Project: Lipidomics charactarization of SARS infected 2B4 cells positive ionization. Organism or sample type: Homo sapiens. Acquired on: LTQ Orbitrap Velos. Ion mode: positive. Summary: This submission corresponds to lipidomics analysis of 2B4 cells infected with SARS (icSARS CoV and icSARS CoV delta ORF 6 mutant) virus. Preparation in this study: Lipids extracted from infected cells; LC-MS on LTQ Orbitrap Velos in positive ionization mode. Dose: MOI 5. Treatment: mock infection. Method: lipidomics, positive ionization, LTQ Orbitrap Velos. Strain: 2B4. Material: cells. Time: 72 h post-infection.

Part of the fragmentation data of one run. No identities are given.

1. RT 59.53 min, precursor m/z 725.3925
708.4601 / 38; 707.8307 / 52; 706.9373 / 7; 682.4886 / 10; 681.5149 / 4; 669.6302 / 8; 666.5063 / 80; 627.5603 / 12; 601.5441 / 5; 542.5688 / 3; 365.2587 / 83; 364.2565 / 100; 362.2571 / 31; 361.2570 / 25; 351.3331 / 91; 339.9913 / 16; 333.3157 / 21

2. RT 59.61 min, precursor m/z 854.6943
854.6956 / 9; 796.6560 / 9; 795.6376 / 10; 794.6345 / 10; 713.6947 / 67; 692.7626 / 3; 655.6320 / 3; 504.3679 / 4; 185.0698 / 4; 184.0350 / 100

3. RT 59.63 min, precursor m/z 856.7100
838.7700 / 15; 797.6299 / 16; 796.6812 / 17; 769.5035 / 6; 715.6776 / 9; 694.6692 / 4; 184.9435 / 8; 184.0116 / 100

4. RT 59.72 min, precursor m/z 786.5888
768.6391 / 25; 645.6599 / 4; 474.3597 / 11; 448.3227 / 46; 423.3622 / 4; 420.3033 / 23; 395.3254 / 35; 392.9139 / 3; 392.2662 / 100; 390.2589 / 3; 367.2944 / 5; 364.2567 / 8; 339.2432 / 9; 184.0150 / 93

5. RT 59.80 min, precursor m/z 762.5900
621.5154 / 3; 577.5277 / 26; 186.0271 / 10; 185.0268 / 23; 184.0183 / 100

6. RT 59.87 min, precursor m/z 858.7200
840.7809 / 5; 815.5997 / 12; 799.6400 / 4; 717.7220 / 5; 696.7352 / 4; 673.6447 / 4; 474.3987 / 4; 282.9666 / 6; 186.0525 / 3; 184.9994 / 20; 184.0143 / 100

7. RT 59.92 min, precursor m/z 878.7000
878.7007 / 100; 184.0724 / 91

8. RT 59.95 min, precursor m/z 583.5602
316.3194 / 4; 312.2963 / 35; 311.2932 / 77; 299.3124 / 45; 298.3093 / 100; 270.2778 / 4

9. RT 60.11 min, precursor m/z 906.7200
888.9290 / 5; 847.6722 / 4; 765.7067 / 4; 723.7701 / 3; 646.5912 / 5; 620.5430 / 4; 592.6091 / 4; 429.0624 / 38; 355.0751 / 13; 340.9857 / 7; 185.0821 / 7; 184.0047 / 100

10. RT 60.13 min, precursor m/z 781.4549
764.3571 / 27; 656.6509 / 3; 407.4203 / 100; 389.4047 / 39; 339.9917 / 12

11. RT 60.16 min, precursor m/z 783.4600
724.4962 / 3; 600.5042 / 7; 599.4967 / 8; 578.5223 / 5; 577.5146 / 4; 341.9995 / 4; 340.0034 / 3; 185.0764 / 10; 184.0723 / 100; 146.9809 / 22; 97.1008 / 5; 95.0852 / 5

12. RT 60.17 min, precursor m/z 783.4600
766.4552 / 36; 765.6130 / 7; 724.5478 / 75; 723.5312 / 100; 658.7421 / 3; 642.7446 / 4; 600.5391 / 15; 599.5307 / 18; 409.4111 / 58; 408.4124 / 36; 407.4018 / 63; 391.4072 / 24; 390.4018 / 13; 389.3931 / 25; 341.9614 / 10; 341.0590 / 4; 339.9858 / 10; 185.0951 / 5; 184.0127 / 38

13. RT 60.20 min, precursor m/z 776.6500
758.5826 / 7; 635.5862 / 5; 591.5692 / 18; 577.5110 / 4; 392.2606 / 26; 390.2475 / 7; 385.2381 / 10; 184.9890 / 5; 183.9934 / 100

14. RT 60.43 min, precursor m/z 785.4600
768.4870 / 15; 767.7298 / 12; 766.7725 / 4; 741.5340 / 4; 726.6255 / 12; 725.5547 / 34; 724.6507 / 5; 631.6575 / 4; 601.5472 / 5; 600.5938 / 3; 475.2975 / 3; 411.4552 / 7; 410.4203 / 7; 409.4202 / 34; 408.4182 / 19; 407.4045 / 9; 393.2960 / 5; 391.3700 / 14; 390.3492 / 12; 341.9735 / 4; 184.9738 / 12; 184.0127 / 100

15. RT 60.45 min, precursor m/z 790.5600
649.5946 / 15; 606.2167 / 5; 605.5418 / 100; 184.9910 / 4; 183.9957 / 26

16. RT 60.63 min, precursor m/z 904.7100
904.7175 / 12; 887.7979 / 5; 886.6284 / 3; 845.6632 / 42; 819.6110 / 5; 768.6403 / 12; 763.7332 / 12; 605.6207 / 8; 603.6654 / 4; 594.5884 / 4; 184.0096 / 100

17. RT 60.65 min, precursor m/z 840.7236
803.5140 / 4; 781.6198 / 18; 775.5349 / 7; 657.6321 / 53; 656.6258 / 11; 655.5603 / 13; 624.7220 / 4; 587.8157 / 5; 386.3725 / 5; 334.1646 / 4; 315.0537 / 4; 310.3055 / 5; 294.3055 / 10; 293.3012 / 24; 292.2983 / 48; 280.2970 / 5; 236.0292 / 6; 207.9977 / 5; 185.0771 / 4; 184.0723 / 100; 146.9811 / 24; 116.8629 / 4

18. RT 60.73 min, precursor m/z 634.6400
616.6358 / 9; 368.3868 / 38; 284.2942 / 4; 283.2810 / 8; 282.2777 / 8; 266.2834 / 100; 265.2708 / 46; 264.2675 / 43; 253.2707 / 6; 252.2673 / 5; 97.1008 / 3; 95.0851 / 4

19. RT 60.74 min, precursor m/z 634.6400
617.4401 / 5; 616.6597 / 100; 615.7643 / 51; 604.6926 / 4; 603.7087 / 8; 368.4070 / 6; 284.2654 / 5; 266.2949 / 29; 265.2686 / 27; 264.2812 / 28

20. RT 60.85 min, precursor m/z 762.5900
621.6375 / 18; 577.5421 / 28; 185.9939 / 10; 184.9941 / 23; 184.0081 / 100

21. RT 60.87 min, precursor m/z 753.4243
736.4727 / 28; 735.7334 / 41; 734.7441 / 5; 710.5631 / 8; 709.6282 / 7; 697.7004 / 8; 696.6121 / 4; 694.5497 / 3; 612.5871 / 20; 393.3011 / 71; 392.2935 / 76; 390.3140 / 7; 389.4048 / 5; 379.3571 / 100; 365.2590 / 10; 364.2609 / 14; 362.2748 / 20; 361.3203 / 49; 339.9896 / 16

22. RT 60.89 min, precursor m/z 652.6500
652.6487 / 28; 635.5218 / 6; 634.6584 / 100; 633.7583 / 7; 341.2718 / 4

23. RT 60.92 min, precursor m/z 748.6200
730.5652 / 10; 607.5799 / 17; 563.5992 / 4; 390.2809 / 4; 385.2558 / 19; 364.2356 / 53; 186.0054 / 3; 184.9810 / 9; 184.0099 / 100

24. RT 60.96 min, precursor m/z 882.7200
864.6615 / 3; 826.6137 / 6; 823.7600 / 9; 795.6351 / 5; 741.7185 / 20; 623.5889 / 5; 622.6400 / 8; 282.9667 / 3; 185.9757 / 4; 184.9460 / 16; 184.0074 / 100

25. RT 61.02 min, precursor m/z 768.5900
709.5563 / 24; 627.5576 / 100; 184.0235 / 34

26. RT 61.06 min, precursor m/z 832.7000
691.7074 / 18; 690.7210 / 3; 185.9944 / 3; 185.0249 / 19; 184.0295 / 100

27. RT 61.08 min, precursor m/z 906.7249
888.8078 / 5; 847.7135 / 6; 770.6463 / 7; 765.7768 / 8; 723.7729 / 4; 646.5729 / 6; 605.6052 / 3; 594.5218 / 8; 184.0062 / 100

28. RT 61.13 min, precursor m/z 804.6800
745.5123 / 6; 663.6410 / 18; 619.5543 / 5; 605.5710 / 24; 420.2858 / 3; 184.9866 / 5; 183.9999 / 100

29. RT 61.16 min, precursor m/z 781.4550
764.2440 / 32; 722.5325 / 5; 721.5153 / 7; 656.6812 / 7; 640.6323 / 6; 407.4090 / 100; 393.2557 / 4; 392.2884 / 4; 389.3691 / 46; 339.9667 / 13; 184.0081 / 4

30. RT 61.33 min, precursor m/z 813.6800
813.6906 / 4; 795.7129 / 32; 755.5488 / 7; 754.6091 / 6; 726.6166 / 5; 715.6747 / 3; 651.7632 / 4; 628.5773 / 81; 627.5893 / 8; 606.6158 / 5; 475.3624 / 10; 474.3893 / 7; 208.0080 / 5; 184.0215 / 100

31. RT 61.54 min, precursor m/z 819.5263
802.5739 / 11; 801.8879 / 10; 800.7620 / 11; 760.5831 / 5; 759.5594 / 8; 695.6589 / 12; 678.7980 / 6; 673.6647 / 9; 634.6357 / 11; 481.1404 / 3; 463.4694 / 100; 445.4825 / 50; 321.9789 / 11; 184.9837 / 18; 184.0064 / 99

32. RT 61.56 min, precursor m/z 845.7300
827.7756 / 37; 826.7872 / 9; 786.5917 / 4; 721.7399 / 3; 719.6604 / 4; 704.7776 / 9; 683.7391 / 9; 682.8208 / 4; 660.7152 / 22; 585.6072 / 4; 507.3688 / 6; 505.3119 / 3; 459.3226 / 3; 185.9837 / 7; 185.0117 / 27; 184.0191 / 100

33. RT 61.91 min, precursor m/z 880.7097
863.6043 / 4; 821.7156 / 20; 820.7620 / 4; 793.5958 / 5; 739.7343 / 6; 621.5195 / 6; 607.6461 / 5; 594.5961 / 5; 579.5966 / 3; 184.0098 / 100

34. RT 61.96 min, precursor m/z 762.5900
621.6720 / 20; 577.5585 / 26; 186.0106 / 10; 185.0250 / 26; 184.0195 / 100

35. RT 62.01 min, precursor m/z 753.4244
736.4296 / 36; 735.6661 / 43; 734.6213 / 5; 710.5675 / 9; 709.6454 / 9; 697.5517 / 33; 694.6092 / 4; 629.6041 / 4; 612.5685 / 25; 482.4811 / 3; 393.2772 / 80; 392.2802 / 83; 391.2611 / 3; 390.2853 / 9; 389.2835 / 4; 379.3469 / 100; 365.2682 / 11; 364.2530 / 15; 362.2390 / 23; 361.2934 / 52; 339.9477 / 20

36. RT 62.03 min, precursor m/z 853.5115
836.4773 / 89; 809.6564 / 3; 794.6591 / 41; 793.6492 / 70; 712.6711 / 6; 711.6649 / 3; 579.5817 / 5; 479.4886 / 100; 184.0198 / 6

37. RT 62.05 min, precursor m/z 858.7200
841.6771 / 10; 771.4975 / 3; 696.7203 / 12; 673.6187 / 5; 599.5168 / 3; 577.5385 / 3; 561.5852 / 4; 474.3851 / 4; 282.9619 / 8; 186.0492 / 4; 184.9907 / 15; 183.9992 / 100

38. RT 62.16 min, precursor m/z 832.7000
691.7095 / 16; 186.0141 / 4; 185.0078 / 19; 184.0267 / 100

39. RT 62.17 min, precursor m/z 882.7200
882.7163 / 20; 865.7360 / 37; 864.9662 / 10; 823.6367 / 19; 795.5446 / 9; 741.7321 / 14; 681.6703 / 22; 623.5898 / 6; 622.5171 / 19; 600.6369 / 3; 599.6059 / 5; 286.9375 / 4; 282.9871 / 6; 237.1254 / 3; 197.0276 / 65; 186.0739 / 3; 184.9620 / 13; 184.0089 / 100

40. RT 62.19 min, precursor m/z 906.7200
889.7415 / 6; 888.7274 / 4; 847.6608 / 10; 846.6942 / 3; 821.6654 / 5; 770.6387 / 6; 723.7773 / 6; 646.4945 / 9; 607.5573 / 4; 605.6907 / 4; 594.5806 / 13; 184.9609 / 4; 184.0102 / 100

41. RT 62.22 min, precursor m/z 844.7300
826.7759 / 22; 825.7695 / 14; 703.6873 / 18; 659.6181 / 7; 184.9825 / 11; 184.0138 / 100

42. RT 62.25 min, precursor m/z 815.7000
797.7463 / 32; 630.6096 / 13; 477.4230 / 21; 476.4133 / 17; 424.3942 / 5; 423.3889 / 5; 420.4141 / 3; 393.2903 / 10; 392.3094 / 14; 339.2825 / 3; 185.0193 / 3; 184.0310 / 100

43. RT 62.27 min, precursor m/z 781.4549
764.5075 / 24; 763.8099 / 16; 762.6950 / 5; 737.6064 / 4; 722.5823 / 19; 721.5302 / 25; 657.6533 / 5; 656.7268 / 8; 640.6150 / 12; 639.6963 / 3; 627.6429 / 7; 597.5859 / 5; 509.4929 / 4; 421.3646 / 6; 420.3036 / 8; 407.4123 / 100; 393.2964 / 9; 392.2954 / 11; 390.3186 / 6; 389.3989 / 50; 340.0025 / 15; 184.0210 / 16

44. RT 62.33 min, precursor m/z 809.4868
792.5184 / 17; 791.8774 / 8; 750.5428 / 15; 749.5552 / 24; 628.6998 / 3; 625.5389 / 4; 435.4498 / 100; 417.4238 / 42; 339.9721 / 12; 183.9976 / 19

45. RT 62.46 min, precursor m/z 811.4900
794.4565 / 39; 793.5573 / 19; 792.7491 / 7; 752.5558 / 10; 751.5532 / 23; 649.6832 / 7; 648.6327 / 12; 631.6478 / 18; 630.6499 / 32; 627.6826 / 4; 626.6375 / 4; 537.6099 / 5; 437.4587 / 93; 436.4594 / 77; 435.4295 / 100; 419.4447 / 36; 418.4465 / 34; 417.4487 / 48; 341.9630 / 10; 341.0094 / 5; 339.9473 / 15; 184.0386 / 23

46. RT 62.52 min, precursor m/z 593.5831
593.5811 / 34; 585.0078 / 23; 576.4018 / 6; 575.4299 / 15; 337.2895 / 100; 327.3040 / 8; 319.3023 / 61; 310.2674 / 5; 309.2677 / 22; 297.2212 / 41; 281.2375 / 67; 257.1987 / 9; 239.1510 / 24; 225.1454 / 25; 211.1362 / 35; 197.1289 / 32; 183.1265 / 39; 169.1180 / 27; 155.0851 / 26; 141.0893 / 24; 127.1193 / 15; 113.1286 / 14

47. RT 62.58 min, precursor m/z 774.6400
756.6389 / 3; 731.5178 / 9; 633.6030 / 14; 589.5463 / 4; 390.2636 / 12; 385.2773 / 4; 184.9296 / 4; 184.0042 / 100

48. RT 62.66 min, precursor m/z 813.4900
796.5873 / 9; 795.7039 / 31; 754.6041 / 6; 753.5452 / 14; 726.6331 / 6; 725.5330 / 8; 714.6366 / 6; 650.6687 / 5; 632.6682 / 7; 628.5854 / 87; 627.5964 / 14; 605.6580 / 9; 474.3690 / 8; 439.4672 / 6; 438.4738 / 6; 437.4526 / 27; 436.4474 / 14; 435.3974 / 8; 419.4415 / 13; 418.4332 / 8; 207.9349 / 11; 184.0235 / 100

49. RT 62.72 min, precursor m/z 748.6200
730.5502 / 14; 607.5897 / 18; 563.5488 / 4; 520.6044 / 4; 390.2598 / 5; 385.2542 / 26; 364.2430 / 66; 186.0079 / 3; 184.9652 / 10; 184.0142 / 100

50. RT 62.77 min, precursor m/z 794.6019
777.6364 / 4; 776.5832 / 5; 738.6658 / 3; 736.5588 / 3; 735.6147 / 31; 670.6924 / 6; 653.6119 / 56; 648.7957 / 5; 632.7201 / 4; 614.6666 / 12; 609.6431 / 3; 549.5926 / 6; 535.4179 / 4; 523.5258 / 16; 522.5555 / 4; 521.5576 / 8; 495.4863 / 4; 264.2513 / 5; 185.0691 / 3; 184.0401 / 100

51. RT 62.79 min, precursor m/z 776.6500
759.7037 / 3; 758.6287 / 20; 733.5829 / 4; 652.6138 / 4; 635.6088 / 14; 591.5795 / 47; 577.5676 / 8; 522.5974 / 3; 392.2889 / 71; 390.2816 / 19; 387.3599 / 6; 385.2437 / 21; 184.9616 / 8; 184.0165 / 100

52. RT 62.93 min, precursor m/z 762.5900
621.6201 / 8; 577.5346 / 31; 186.0057 / 10; 184.9913 / 26; 184.0098 / 100

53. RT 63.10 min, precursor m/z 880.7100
863.5969 / 4; 862.7277 / 4; 837.6912 / 10; 821.7078 / 30; 820.7206 / 7; 795.7933 / 4; 793.5110 / 7; 739.7369 / 8; 621.5656 / 13; 607.5571 / 9; 606.6030 / 3; 594.5921 / 3; 580.6479 / 3; 579.6445 / 19; 286.9819 / 6; 184.0072 / 100

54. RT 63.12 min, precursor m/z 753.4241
736.4119 / 31; 735.5347 / 53; 710.6363 / 10; 709.5812 / 6; 694.5284 / 9; 693.6024 / 4; 612.5811 / 26; 550.5692 / 4; 522.5746 / 4; 508.4416 / 5; 482.4932 / 5; 481.5319 / 4; 393.2818 / 94; 392.2869 / 100; 390.2723 / 12; 389.3596 / 10; 379.3427 / 81; 365.2439 / 14; 364.2383 / 17; 362.2986 / 25; 361.2978 / 52; 340.0444 / 17

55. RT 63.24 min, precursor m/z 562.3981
554.1655 / 6; 553.0257 / 5; 551.3871 / 6; 545.4850 / 45; 544.5639 / 100; 534.5248 / 7; 532.5890 / 6; 526.5061 / 22; 516.5508 / 9; 503.3685 / 7; 502.5252 / 11; 475.3210 / 8; 459.2776 / 7; 427.2721 / 6; 421.3645 / 9; 415.4141 / 6; 413.3072 / 9; 303.2209 / 5; 280.3109 / 12; 279.2733 / 12; 263.2310 / 5; 237.2034 / 5

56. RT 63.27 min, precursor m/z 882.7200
882.7291 / 26; 865.7157 / 5; 864.7231 / 7; 847.9191 / 3; 823.7089 / 9; 795.5402 / 14; 741.7239 / 4; 699.7181 / 3; 623.5535 / 7; 622.6010 / 24; 621.5475 / 4; 600.5649 / 6; 287.0209 / 8; 282.9610 / 9; 184.0045 / 100

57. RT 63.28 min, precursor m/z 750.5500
387.2868 / 20; 364.2586 / 6; 361.2715 / 5; 266.2831 / 5; 186.0770 / 14; 185.0762 / 27; 184.0725 / 100; 93.0695 / 3; 91.0538 / 4

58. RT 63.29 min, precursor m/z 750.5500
732.5753 / 38; 707.5786 / 4; 626.6661 / 6; 609.6346 / 23; 392.2833 / 24; 390.2701 / 65; 387.2558 / 46; 366.2847 / 4; 365.2326 / 11; 364.2546 / 100; 361.2475 / 17; 359.2737 / 5; 185.0349 / 3; 184.0232 / 11

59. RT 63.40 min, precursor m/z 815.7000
797.7287 / 23; 757.6402 / 4; 756.6437 / 3; 630.6172 / 17; 477.4970 / 6; 476.4808 / 4; 184.0378 / 100

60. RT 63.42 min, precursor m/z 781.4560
764.6008 / 31; 763.7996 / 16; 722.5479 / 36; 721.5092 / 30; 656.7482 / 14; 640.5979 / 21; 627.5260 / 11; 598.5715 / 9; 536.5971 / 11; 535.5065 / 9; 524.5715 / 10; 523.5441 / 8; 522.5732 / 13; 510.4695 / 22; 509.4722 / 22; 421.4152 / 10; 407.4086 / 100; 393.2942 / 13; 392.2974 / 14; 389.3976 / 43; 339.9701 / 13; 184.0247 / 16
